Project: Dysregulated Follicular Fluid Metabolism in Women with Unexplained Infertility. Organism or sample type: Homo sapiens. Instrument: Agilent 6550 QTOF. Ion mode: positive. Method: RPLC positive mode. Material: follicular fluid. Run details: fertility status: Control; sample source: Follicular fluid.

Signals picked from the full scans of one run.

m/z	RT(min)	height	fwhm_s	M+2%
844.5307	14.99	1.5e3	122	-
911.5420	14.99	1.4e3	33	-
755.5280	14.99	1.3e3	33	-
790.5640	15.05	4.9e3	210	-
931.5118	15.05	1.9e3	179	-
854.5538	15.05	1.7e3	54	-
817.6340	15.05	1.5e3	65	-
795.5998	15.10	1.8e4	194	-
524.4441	15.10	2.4e3	186	-
499.3405	15.10	1.6e3	72	-
884.5141	15.10	1.3e3	26	-
769.5838	15.16	2.0e4	198	-
298.1984	15.16	6.4e3	207	-
116.1059	15.16	1.5e3	18	-
742.5653	15.23	1.9e4	201	-
775.5923	15.23	2.4e3	148	-
556.4354	15.23	2.3e3	265	-
927.5167	15.23	1.9e3	138	-
706.4283	15.23	1.9e3	164	-
776.5730	15.23	1.5e3	74	-
763.3929	15.23	1.2e3	32	-
835.5939	15.29	2.1e4	198	-
888.5122	15.29	1.6e3	43	-
837.6095	15.36	1.4e4	187	-
368.4194	15.36	1.6e3	96	-
860.5142	15.36	1.5e3	51	-
279.2019	15.36	1.4e3	47	-
816.6211	15.41	4.1e3	32	-
312.2312	15.41	3.1e3	260	-
898.4657	15.41	2.3e3	180	-
497.4162	15.41	1.4e3	32	-
920.4682	15.41	1.3e3	69	-
634.4435	15.41	1.3e3	43	-
814.6184	15.47	2.6e4	178	-
462.2699	15.47	2.2e3	21	-
430.3967	15.47	1.4e3	29	-
757.5474	15.53	6.5e3	205	-
139.9857	15.53	3.4e3	208	-
722.5142	15.53	3.0e3	121	-
532.3746	15.53	1.7e3	32	-
